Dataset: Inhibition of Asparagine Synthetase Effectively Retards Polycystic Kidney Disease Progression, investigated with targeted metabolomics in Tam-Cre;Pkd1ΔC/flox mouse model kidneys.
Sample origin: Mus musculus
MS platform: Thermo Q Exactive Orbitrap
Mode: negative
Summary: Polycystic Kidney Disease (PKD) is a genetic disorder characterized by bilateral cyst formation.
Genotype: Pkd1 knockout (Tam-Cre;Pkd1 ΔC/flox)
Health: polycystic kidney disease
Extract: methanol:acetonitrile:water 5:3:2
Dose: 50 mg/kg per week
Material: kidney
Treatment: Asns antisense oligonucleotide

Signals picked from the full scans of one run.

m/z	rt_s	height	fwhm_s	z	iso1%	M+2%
256.236	116	6.9e4	6	-	-	-
361.062	116	6.0e4	7	-	-	-
224.122	116	5.7e4	6	-	-	-
327.145	116	5.5e4	7	-	-	-
253.145	116	4.5e5	2	1	15	-
79.957	116	3.8e5	4	-	-	-
359.187	116	3.7e5	3	-	-	-
321.174	116	3.7e5	2	-	-	-
144.046	116	1.5e5	2	-	-	-
621.495	116	1.3e5	1	-	-	-
209.155	116	1.3e5	1	-	-	-
270.208	116	8.9e4	2	-	-	-
303.200	116	3.8e5	2	1	19	-
583.407	116	3.5e5	1	1	40	-
675.382	116	2.7e5	2	1	40	-
373.203	116	2.0e5	3	-	-	-
72.800	116	1.6e5	1	-	-	-
621.305	116	1.6e5	1	-	-	-
529.305	116	8.9e4	1	-	-	-
239.096	116	6.2e4	1	-	-	-
371.171	116	6.0e4	2	-	-	-
357.086	116	5.3e4	2	-	-	-
243.160	117	4.6e5	1	-	-	-
323.169	117	3.7e5	2	1	22	-
417.228	117	3.2e5	1	-	-	-
603.376	117	2.6e5	2	-	-	-
645.305	117	1.3e5	1	-	-	-
389.189	117	1.2e5	1	-	-	-
287.186	117	1.2e5	3	-	-	-
699.473	117	1.2e5	2	-	-	-
359.171	117	1.1e5	9	-	-	-
655.198	117	9.9e4	1	-	-	-
524.278	117	8.5e4	6	-	-	-
331.176	117	8.3e4	11	-	-	-
403.197	117	7.8e4	4	-	-	-
284.103	117	5.3e4	6	-	-	-
462.299	117	4.8e5	2	1	26	-
496.268	117	3.7e5	1	1	21	-
411.094	117	3.5e5	2	-	-	-
507.273	117	3.1e5	2	-	-	-
531.273	117	2.1e5	2	-	-	-
379.156	117	1.7e5	1	-	-	-
295.086	117	1.6e5	5	-	-	-
77.792	117	1.3e5	2	-	-	-
610.409	117	1.2e5	5	-	-	-
641.091	117	1.1e5	20	-	-	-
134.035	117	6.4e4	4	-	-	-
528.273	117	1.8e5	2	-	-	-
183.012	117	1.2e5	2	-	-	-
399.202	117	9.1e4	3	-	-	-
261.985	117	6.9e4	12	-	-	-
772.529	117	6.3e4	3	-	-	-
229.108	117	5.6e4	3	-	-	-
138.020	117	3.7e5	2	-	-	-
432.221	117	2.8e5	1	1	32	-
597.305	117	2.8e5	1	1	30	-
405.141	117	2.7e5	2	-	-	-
329.197	117	2.5e5	2	-	-	-
596.393	117	1.7e5	5	-	-	-
522.284	117	1.6e5	2	-	-	-
332.174	117	1.6e5	2	-	-	-
410.237	117	1.5e5	1	-	-	-
169.087	117	1.3e5	6	-	-	-
393.172	117	1.3e5	3	-	-	-
208.105	117	1.2e5	11	-	-	-
401.218	117	1.1e5	9	-	-	-
617.391	117	1.1e5	1	-	-	-
386.237	117	1.1e5	1	-	-	-
238.098	117	1.0e5	4	-	-	-
387.219	117	9.5e4	3	-	-	-
689.398	118	1.9e5	2	1	49	-
329.176	118	1.8e5	2	-	-	-
256.192	118	1.6e5	1	-	-	-
317.216	118	1.5e5	2	-	-	-
76.304	118	7.5e4	1	-	-	-
871.626	118	7.0e4	8	-	-	-
635.511	118	6.6e4	1	-	-	-
187.134	118	5.6e4	2	-	-	-
159.066	118	5.3e4	6	-	-	-
126.965	118	6.5e5	5	-	-	-
337.184	118	2.5e5	2	-	-	-
631.407	118	1.4e5	1	-	-	-
434.258	118	1.1e5	2	-	-	-
81.296	118	9.8e4	1	-	-	-
357.192	118	9.5e4	9	-	-	-
408.221	118	7.3e4	1	-	-	-
611.438	118	7.2e4	1	-	-	-
342.247	118	7.0e4	8	-	-	-
453.286	118	6.8e4	1	-	-	-
425.110	118	2.6e5	1	-	-	-
483.273	118	1.7e5	1	-	-	-
651.376	118	1.3e5	1	-	-	-
287.223	118	8.6e4	3	-	-	-
73.030	118	7.6e4	9	-	-	-
401.182	118	7.5e4	4	-	-	-
407.187	118	7.3e4	2	-	-	-
168.030	118	6.0e4	1	-	-	-
413.218	118	5.6e4	4	-	-	-
150.002	118	5.6e5	2	-	-	-
277.144	118	3.1e5	1	-	-	-
557.288	118	2.5e5	1	1	25	-
374.200	118	2.2e5	1	1	32	-
323.190	118	2.1e5	1	-	-	-
556.268	118	1.9e5	1	-	-	-
362.237	118	1.6e5	1	-	-	-
177.092	118	1.1e5	3	-	-	-
311.186	118	1.1e5	2	-	-	-
474.344	118	5.5e4	2	-	-	-
509.288	119	3.3e5	2	1	31	-
713.352	119	1.6e5	1	-	-	-
329.234	119	1.0e5	5	-	-	-
361.010	119	7.3e4	13	-	-	-
224.122	119	7.0e4	2	-	-	-
343.176	119	6.2e4	5	-	-	-
741.527	119	5.3e4	2	-	-	-
434.237	119	4.3e5	1	1	33	-
851.564	119	3.7e5	8	1	35	-
485.279	119	3.3e5	2	1	30	-
827.564	119	2.5e5	13	-	-	-
529.305	119	1.9e5	1	-	-	-
299.186	119	1.8e5	2	-	-	-
313.145	119	1.5e5	1	-	-	-
436.253	119	1.4e5	1	-	-	-
271.192	119	1.2e5	3	-	-	-
870.621	119	1.1e5	8	-	-	-
258.153	119	1.1e5	5	-	-	-
800.546	119	1.0e5	1	-	-	-
824.545	119	9.0e4	11	-	-	-
415.197	119	8.3e4	3	-	-	-
149.061	119	5.3e4	2	-	-	-
819.595	119	4.1e5	14	-	-	-
199.134	119	3.8e5	3	-	-	-
409.236	119	2.8e5	2	-	-	-
400.216	119	2.5e5	1	-	-	-
388.253	119	1.6e5	1	-	-	-
612.261	119	1.6e5	2	1	39	-
653.302	119	1.5e5	1	-	-	-
638.331	119	1.4e5	2	-	-	-
590.346	119	1.3e5	2	-	-	-
803.564	119	1.2e5	12	-	-	-
814.561	119	1.2e5	9	1	53	-
855.595	119	9.9e4	8	-	-	-
792.576	119	8.5e4	10	-	-	-
923.505	119	7.7e4	1	-	-	-
349.205	119	6.7e4	1	-	-	-
604.362	120	2.9e5	2	-	-	-
485.249	120	2.4e5	2	2	66	-
66.591	120	2.4e5	1	-	-	-
415.234	120	2.0e5	2	-	-	-
351.217	120	1.8e5	1	-	-	-
573.329	120	1.7e5	2	-	-	-
891.595	120	9.1e4	11	-	-	-
433.151	120	5.7e4	1	-	-	-
804.576	120	3.7e5	8	1	54	-
831.595	120	3.1e5	8	-	-	-
817.579	120	3.0e5	13	-	-	-
842.587	120	2.2e5	17	-	-	-
846.614	120	2.1e5	10	-	-	-
403.196	120	1.6e5	2	-	-	-
290.197	120	1.1e5	1	-	-	-
500.278	120	1.1e5	8	-	-	-
828.573	120	1.1e5	8	-	-	-
892.607	120	1.0e5	6	-	-	-
439.125	120	9.9e4	2	-	-	-
395.244	120	9.1e4	1	-	-	-
367.231	120	9.0e4	2	-	-	-
784.506	120	8.9e4	13	-	-	-
371.084	120	7.8e4	10	-	-	-
389.237	120	6.4e4	12	-	-	-
791.543	120	6.2e4	6	-	-	-
408.268	120	5.7e4	4	-	-	-
850.560	120	5.7e5	9	-	-	-
802.561	120	3.0e5	9	-	-	-
474.257	120	2.4e5	2	-	-	-
838.560	120	1.7e5	11	1	53	-
214.153	120	1.7e5	2	-	-	-
854.592	120	1.6e5	6	-	-	-
362.172	120	1.5e5	1	-	-	-
561.814	120	1.4e5	1	-	-	-
211.134	120	1.0e5	5	-	-	-
566.383	120	1.0e5	2	-	-	-
375.278	120	8.7e4	3	-	-	-
241.108	120	8.6e4	6	-	-	-
455.268	120	7.5e4	2	-	-	-
187.098	120	6.5e4	9	-	-	-
435.251	120	5.4e4	1	-	-	-
78.919	120	5.5e5	2	-	-	-
403.213	120	5.0e5	1	1	18	-
257.176	120	3.3e5	2	-	-	-
112.986	120	3.1e5	2	-	-	-
748.569	120	2.2e5	10	1	31	-
481.295	120	2.1e5	2	-	-	-
753.384	120	1.8e5	1	-	-	-
486.257	120	1.6e5	2	-	-	-
407.281	120	1.3e5	1	-	-	-
426.232	120	1.1e5	1	-	-	-
152.035	120	1.1e5	3	-	-	-
712.492	120	7.4e4	8	-	-	-
750.543	120	7.2e4	7	-	-	-
165.056	121	5.7e5	2	-	-	-
